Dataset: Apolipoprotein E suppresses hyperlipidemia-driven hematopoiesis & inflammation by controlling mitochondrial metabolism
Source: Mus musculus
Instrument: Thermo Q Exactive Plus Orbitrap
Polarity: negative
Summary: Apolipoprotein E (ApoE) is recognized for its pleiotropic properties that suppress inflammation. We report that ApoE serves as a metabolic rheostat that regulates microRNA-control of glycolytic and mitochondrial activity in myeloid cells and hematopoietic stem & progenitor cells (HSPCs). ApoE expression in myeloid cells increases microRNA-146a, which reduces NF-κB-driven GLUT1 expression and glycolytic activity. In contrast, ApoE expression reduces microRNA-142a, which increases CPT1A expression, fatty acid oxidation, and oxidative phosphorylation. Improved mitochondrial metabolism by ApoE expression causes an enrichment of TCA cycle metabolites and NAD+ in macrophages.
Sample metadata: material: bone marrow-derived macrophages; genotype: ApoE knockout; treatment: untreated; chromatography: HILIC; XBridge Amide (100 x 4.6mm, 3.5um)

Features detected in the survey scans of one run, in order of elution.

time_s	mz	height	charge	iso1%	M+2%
516	245.0433	8.8e5	1	9	35
516	116.0679	5.4e5	-	-	-
516	172.9581	3.4e5	-	-	-
516	190.0044	2.2e5	-	-	-
516	125.0013	1.3e5	-	-	-
516	232.9793	1.0e5	-	-	-
516	192.9673	9.8e4	-	-	-
516	127.8974	9.8e4	-	-	-
516	258.0831	8.9e4	-	-	-
516	137.9913	8.8e4	-	-	-
516	193.0717	8.5e4	-	-	-
516	185.0125	8.3e4	-	-	-
516	271.0412	8.3e4	-	-	-
516	330.1142	7.5e4	-	-	-
516	272.0540	6.6e4	-	-	-
518	111.0200	2.2e5	-	-	-
518	248.9732	1.2e5	-	-	-
518	116.1183	1.0e5	-	-	-
518	183.9630	9.8e4	-	-	-
518	317.0466	8.0e4	-	-	-
518	117.0781	6.2e4	-	-	-
520	88.0043	6.4e5	-	-	-
520	227.0593	3.5e5	-	-	-
520	181.9660	2.6e5	-	-	-
520	295.0857	2.3e5	-	-	-
520	136.9912	1.9e5	-	-	-
520	331.0623	1.8e5	-	-	-
520	141.0228	1.5e5	-	-	-
520	196.9944	1.5e5	-	-	-
520	213.0437	1.3e5	-	-	-
520	174.0772	1.0e5	-	-	-
520	166.0290	8.9e4	-	-	-
520	216.0469	7.4e4	-	-	-
520	167.8777	6.9e4	-	-	-
520	62.0213	6.6e4	-	-	-
520	281.0701	6.4e4	-	-	-
520	140.9721	6.4e4	-	-	-
521	322.1329	6.4e5	-	-	-
521	79.9574	5.1e5	-	-	-
521	358.1098	4.5e5	-	-	-
521	158.9949	4.1e5	-	-	-
521	236.0961	4.1e5	-	-	-
521	271.0039	3.0e5	-	-	-
521	124.0016	2.8e5	-	-	-
521	272.0725	2.8e5	-	-	-
521	326.1096	2.2e5	-	-	-
521	202.1086	2.1e5	-	-	-
521	180.0378	1.1e5	-	-	-
521	160.9115	1.1e5	-	-	-
521	130.0924	9.9e4	-	-	-
521	263.0683	8.9e4	-	-	-
523	124.0112	9.2e5	1	14	-
523	124.0135	4.5e5	-	-	-
523	209.0667	3.7e5	-	-	-
523	298.1508	3.6e5	-	-	-
523	221.0307	3.4e5	-	-	-
523	279.0422	2.7e5	-	-	-
523	128.0287	2.4e5	-	-	-
523	123.9995	2.3e5	-	-	-
523	123.9921	2.0e5	-	-	-
523	271.1036	1.8e5	-	-	-
523	197.0488	1.6e5	-	-	-
523	338.1096	1.5e5	-	-	-
523	180.0337	1.4e5	-	-	-
523	281.0991	1.2e5	-	-	-
523	221.0819	1.1e5	-	-	-
523	120.0166	1.1e5	-	-	-
523	121.0140	1.0e5	-	-	-
523	281.9969	9.4e4	-	-	-
523	297.1014	7.8e4	-	-	-
523	150.0563	7.4e4	-	-	-
523	141.0624	7.4e4	-	-	-
525	263.0972	9.5e5	1	6	-
525	215.0150	6.0e5	-	-	-
525	125.0045	5.5e5	-	-	-
525	303.0487	5.4e5	-	-	-
525	267.0904	3.3e5	-	-	-
525	266.0700	3.2e5	-	-	-
525	303.9875	3.0e5	-	-	-
525	124.2929	2.4e5	-	-	-
525	390.1176	2.3e5	-	-	-
525	287.9817	1.7e5	-	-	-
525	251.9949	1.7e5	-	-	-
525	370.0736	1.7e5	-	-	-
525	334.0967	1.6e5	-	-	-
525	275.0319	1.5e5	-	-	-
525	185.9810	1.4e5	-	-	-
525	172.9858	1.2e5	-	-	-
525	235.9736	1.1e5	-	-	-
525	351.1120	1.1e5	-	-	-
525	360.9110	1.0e5	-	-	-
525	458.8884	7.3e4	-	-	-
526	156.9829	1.0e6	-	-	-
526	79.9574	5.4e5	-	-	-
526	124.1511	5.2e5	-	-	-
526	288.9747	5.1e5	-	-	-
526	156.9200	3.0e5	-	-	-
526	123.9570	2.9e5	-	-	-
526	123.7221	2.6e5	-	-	-
526	156.9789	2.1e5	-	-	-
